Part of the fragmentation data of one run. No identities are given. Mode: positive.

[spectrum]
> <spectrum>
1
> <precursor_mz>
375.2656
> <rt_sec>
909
#m/e	rel_int (%)
70.070	20
72.080	16
84.051	18
86.094	7
115.060	16
139.106	6
147.074	12
159.075	6
167.088	10
172.081	13
173.097	7
195.127	7
200.104	57
207.016	11
215.134	15
227.106	12
233.117	8
240.098	12
252.965	12
253.080	12
255.073	4
266.109	17
269.150	50
270.008	13
285.054	4
327.129	5
340.228	9
344.141	33
352.118	14
353.137	22
353.153	100
357.253	14
358.229	24
367.147	20
375.265	79

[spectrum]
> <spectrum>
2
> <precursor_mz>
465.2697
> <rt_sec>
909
#m/e	rel_int (%)
70.067	35
138.055	4
144.101	82
177.102	6
197.120	7
197.138	8
241.154	100
322.180	13
322.188	4
465.273	43

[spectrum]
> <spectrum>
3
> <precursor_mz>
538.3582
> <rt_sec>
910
#m/e	rel_int (%)
70.068	24
169.131	79
183.150	14
197.125	57
207.034	20
229.157	73
256.098	8
258.087	8
264.113	4
265.015	4
281.049	17
282.050	13
282.068	17
283.047	62
310.214	36
538.352	100

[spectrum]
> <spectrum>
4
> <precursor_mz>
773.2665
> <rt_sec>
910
#m/e	rel_int (%)
233.077	3
234.079	2
353.072	3
353.092	5
367.217	3
413.155	4
443.159	2
561.161	3
773.263	100

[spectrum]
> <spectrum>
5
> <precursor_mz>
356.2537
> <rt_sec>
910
#m/e	rel_int (%)
70.068	100
86.097	32
91.060	4
141.069	5
160.128	32
169.131	92
183.151	9
197.129	59
217.133	10
227.108	7
239.130	7
244.127	18
251.969	7
257.173	11
268.012	7

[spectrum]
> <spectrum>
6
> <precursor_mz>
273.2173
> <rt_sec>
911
#m/e	rel_int (%)
69.072	17
86.098	100
160.133	39
273.215	4

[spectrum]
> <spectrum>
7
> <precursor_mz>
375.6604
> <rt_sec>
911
#m/e	rel_int (%)
70.067	51
72.082	29
84.048	21
86.094	28
91.058	29
103.056	23
120.086	63
121.989	19
136.009	31
139.998	18
147.078	42
157.066	26
161.095	19
163.020	20
169.102	20
175.074	38
178.058	46
203.085	38
231.121	32
233.106	23
237.081	24
245.078	18
251.138	42
253.083	24
269.154	25
302.134	20
309.103	20
353.133	22
353.149	100
353.652	29
354.147	22
358.235	72
359.072	22
359.119	29
367.150	29
375.656	52

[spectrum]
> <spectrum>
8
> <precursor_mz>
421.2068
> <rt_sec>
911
#m/e	rel_int (%)
172.084	17
198.064	18
200.082	4
228.125	4
243.088	100
244.094	13
257.092	5
378.147	90
378.168	15

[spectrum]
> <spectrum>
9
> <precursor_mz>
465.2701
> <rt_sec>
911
#m/e	rel_int (%)
70.068	21
144.101	29
241.152	100
322.176	18
465.265	7

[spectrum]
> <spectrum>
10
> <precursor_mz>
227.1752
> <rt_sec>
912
#m/e	rel_int (%)
68.051	6
69.072	10
72.045	31
77.037	5
81.066	6
84.957	11
86.095	100
96.082	5
98.094	20
113.961	11
114.086	38
138.110	8
154.059	18
154.156	69
164.137	7
181.068	12
182.148	99
199.177	30
209.071	10

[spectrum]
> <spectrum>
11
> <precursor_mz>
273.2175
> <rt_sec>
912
#m/e	rel_int (%)
69.072	15
86.097	100
160.131	45
273.222	5

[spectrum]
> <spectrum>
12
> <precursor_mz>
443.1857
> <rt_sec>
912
#m/e	rel_int (%)
56.966	3
70.063	8
86.096	4
211.140	7
400.118	18
400.170	54
443.186	100

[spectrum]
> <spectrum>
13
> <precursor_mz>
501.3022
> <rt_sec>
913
#m/e	rel_int (%)
86.100	10
132.072	12
144.100	19
227.139	40
243.166	8
266.109	34
345.142	20
388.198	10
501.304	100

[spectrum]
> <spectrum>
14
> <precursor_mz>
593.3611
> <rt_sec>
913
#m/e	rel_int (%)
70.071	15
86.100	6
156.074	76
184.131	25
267.007	15
269.161	100
355.084	23
382.262	36
387.176	36
478.235	27
495.179	14
526.795	56
575.350	29

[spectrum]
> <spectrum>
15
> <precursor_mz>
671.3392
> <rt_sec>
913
#m/e	rel_int (%)
70.066	12
217.131	5
239.137	7
245.127	7
314.175	7
314.193	10
322.174	20
350.172	5
447.225	100
538.284	14
538.308	20
566.289	20
653.308	15
653.340	4
653.365	9
671.341	9

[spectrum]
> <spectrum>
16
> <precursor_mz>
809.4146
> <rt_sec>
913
#m/e	rel_int (%)
70.069	45
147.099	29
227.103	36
244.118	42
244.136	98
419.216	37
425.235	50
453.220	26
488.277	27
566.275	21
566.299	100

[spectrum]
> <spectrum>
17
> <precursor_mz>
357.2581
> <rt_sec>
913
#m/e	rel_int (%)
55.059	10
70.068	100
71.068	37
71.088	4
72.083	24
73.046	9
86.093	13
86.101	9
95.047	10
144.102	41
151.041	17
160.137	19
161.135	13
165.119	4
169.130	4
170.135	53
197.124	24
198.135	43
244.114	21

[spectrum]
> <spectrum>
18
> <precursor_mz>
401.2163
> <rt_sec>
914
#m/e	rel_int (%)
70.069	12
86.092	15
86.099	23
131.112	4
143.067	43
144.083	26
158.070	13
158.095	100
167.077	14
168.082	37
171.091	19
181.101	10
182.066	5
185.102	7
185.110	27
196.082	82
208.089	21
223.040	21
225.120	5
227.095	38
242.145	39
339.147	20

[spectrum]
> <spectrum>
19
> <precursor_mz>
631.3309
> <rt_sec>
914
#m/e	rel_int (%)
70.062	17
84.046	4
167.073	9
167.129	6
169.135	6
197.124	9
226.125	19
240.096	10
263.124	8
263.143	24
311.137	5
354.179	28
360.195	91
408.227	31
436.192	26
436.218	13
436.237	14
549.288	31
622.191	12
631.326	100

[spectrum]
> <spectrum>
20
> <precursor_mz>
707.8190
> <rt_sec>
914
#m/e	rel_int (%)
70.064	6
70.070	21
181.101	7
195.114	7
240.095	12
241.078	8
263.138	38
314.188	14
338.138	47
360.187	100
360.209	44
361.177	5
361.201	59
557.276	12
582.275	19
583.275	12
707.812	62

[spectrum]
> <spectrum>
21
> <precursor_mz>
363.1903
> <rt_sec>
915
#m/e	rel_int (%)
55.056	9
70.068	9
71.053	17
72.083	100
99.042	36
120.082	81
166.086	71
170.110	11
170.124	28
243.100	13
292.185	9
292.222	14
345.178	5

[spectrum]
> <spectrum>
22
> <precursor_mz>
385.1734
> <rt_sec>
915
#m/e	rel_int (%)
95.086	13
105.035	5
155.093	33
188.076	12
192.100	12
211.142	6
220.093	66
221.084	7
238.103	100
321.133	24
349.168	33

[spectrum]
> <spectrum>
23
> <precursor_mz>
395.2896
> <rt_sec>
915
#m/e	rel_int (%)
72.084	7
81.073	6
133.063	7
141.068	9
153.067	12
155.081	8
159.081	7
164.071	7
187.107	5
199.103	7
201.090	12
206.118	4
215.105	5
215.149	5
234.126	5
243.164	5
243.182	5
253.147	12
269.159	6
271.169	18
271.188	4
288.185	6
289.180	23
342.239	12
342.251	10
351.229	13
359.269	61
360.263	8
377.277	100

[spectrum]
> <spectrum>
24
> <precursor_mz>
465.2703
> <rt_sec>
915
#m/e	rel_int (%)
70.067	24
144.103	38
239.145	9
241.151	100
277.124	4

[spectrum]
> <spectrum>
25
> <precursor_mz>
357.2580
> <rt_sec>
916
#m/e	rel_int (%)
57.071	10
70.070	100
71.084	11
77.041	6
115.038	24
120.083	14
133.104	29
151.036	85
169.134	49
170.135	95
194.082	18
225.102	19
269.001	21
312.111	22
339.133	47

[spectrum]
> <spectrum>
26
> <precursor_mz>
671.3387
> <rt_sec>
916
#m/e	rel_int (%)
70.066	4
120.083	6
217.129	16
245.114	7
314.178	22
314.196	4
332.161	4
350.157	5
350.172	4
429.217	12
447.223	100
538.281	5
538.302	5
538.315	13
566.304	9
653.355	21
671.337	30

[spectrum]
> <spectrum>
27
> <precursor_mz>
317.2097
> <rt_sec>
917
#m/e	rel_int (%)
67.058	32
86.102	18
91.051	9
91.060	37
119.083	26
125.094	32
129.073	11
131.086	44
151.107	12
165.068	12
193.115	40
201.127	41
207.107	55
228.085	29
257.195	31
299.209	100

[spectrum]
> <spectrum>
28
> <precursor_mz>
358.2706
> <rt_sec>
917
#m/e	rel_int (%)
69.071	28
86.098	100
128.105	14
138.050	11
152.053	20
157.137	12
194.118	18
199.181	85
227.178	48
233.111	5
281.190	5
341.095	94
341.107	18

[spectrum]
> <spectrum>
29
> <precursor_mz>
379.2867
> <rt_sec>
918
#m/e	rel_int (%)
219.012	39
244.116	41
248.944	42
303.119	46
321.144	94
333.089	96
333.142	24
361.157	50
361.178	50
361.280	100

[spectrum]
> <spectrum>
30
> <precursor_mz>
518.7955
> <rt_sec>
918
#m/e	rel_int (%)
70.068	26
84.044	8
101.070	5
183.146	22
195.113	8
208.101	6
209.087	7
211.140	13
217.135	4
226.118	23
243.147	11
263.138	57
281.044	9
321.199	7
324.228	7
324.239	14
339.207	10
354.161	7
354.175	29
354.197	5
360.199	100
421.260	8
467.235	21

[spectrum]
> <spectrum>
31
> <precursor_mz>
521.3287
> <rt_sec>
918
#m/e	rel_int (%)
72.082	9
86.094	10
245.192	9
249.157	9
277.151	100
295.115	28
311.121	10
424.203	62

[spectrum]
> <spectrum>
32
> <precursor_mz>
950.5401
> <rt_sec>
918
#m/e	rel_int (%)
387.132	100

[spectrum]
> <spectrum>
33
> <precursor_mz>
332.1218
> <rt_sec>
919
#m/e	rel_int (%)
67.062	8
105.066	8
137.052	12
141.057	26
151.062	15
152.057	15
153.067	11
154.074	21
157.082	9
161.061	16
162.063	17
165.064	35
166.071	41
181.065	40
182.066	27
182.075	10
185.070	10
194.074	19
206.067	11
210.061	23
211.073	50
212.085	11
214.092	7
222.062	44
222.076	7
223.086	11
225.083	7
226.097	28
239.060	8
240.161	15
242.088	27
254.093	100
282.065	8
286.102	8
286.118	8
314.176	13

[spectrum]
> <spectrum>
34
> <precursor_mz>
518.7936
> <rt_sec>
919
#m/e	rel_int (%)
70.067	18
84.044	4
181.091	6
183.143	30
209.096	7
211.141	20
226.116	19
263.136	36
281.048	11
324.231	17
354.176	22
360.190	100
438.308	11

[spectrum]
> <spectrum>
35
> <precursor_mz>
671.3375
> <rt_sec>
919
#m/e	rel_int (%)
70.067	6
120.087	5
217.138	15
239.135	12
245.128	20
253.128	5
281.149	10
314.188	21
322.170	26
325.124	6
350.146	5
367.221	5
447.223	100
538.302	6
566.295	35
635.300	4
653.316	17
671.347	27

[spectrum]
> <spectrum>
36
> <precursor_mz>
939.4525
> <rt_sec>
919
#m/e	rel_int (%)
183.153	4
211.137	5
312.183	6
325.166	4
328.184	4
340.177	14
340.200	10
425.217	15
453.214	5
487.244	8
487.263	20
538.308	23
566.299	29
584.297	12
695.332	100
695.384	6
824.374	5
824.409	9
905.526	5
931.030	27
939.444	77

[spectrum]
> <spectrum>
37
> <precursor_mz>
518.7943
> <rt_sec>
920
#m/e	rel_int (%)
70.067	24
167.117	22
183.154	14
211.149	11
226.115	6
263.142	43
324.233	10
339.199	10
354.177	16
360.194	100

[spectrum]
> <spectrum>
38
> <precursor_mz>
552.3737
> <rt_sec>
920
#m/e	rel_int (%)
70.066	16
86.100	17
116.075	6
183.148	46
211.144	52
229.155	4
241.153	11
278.234	6
296.162	7
296.236	5
324.229	61
324.243	9
349.152	7
406.181	6
409.311	46
437.308	80
439.301	8
508.123	7
552.369	100

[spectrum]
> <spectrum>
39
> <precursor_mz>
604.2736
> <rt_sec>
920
#m/e	rel_int (%)
215.129	4
215.142	5
396.148	5
443.247	5
493.176	7
493.204	3
504.197	3
586.327	7
604.270	100

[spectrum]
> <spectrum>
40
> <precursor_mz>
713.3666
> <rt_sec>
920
#m/e	rel_int (%)
70.067	6
197.128	7
217.136	5
218.136	6
240.101	5
245.127	9
263.132	33
264.144	23
315.182	7
342.176	14
353.189	13
354.175	5
360.193	80
361.191	100
474.265	5
570.311	10
581.300	5
598.305	8
695.375	7
713.367	59

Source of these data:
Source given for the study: vinegar
Mass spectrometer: Agilent 5977B,  TripleTOF5600
Run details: material: commercial vinegar
Study: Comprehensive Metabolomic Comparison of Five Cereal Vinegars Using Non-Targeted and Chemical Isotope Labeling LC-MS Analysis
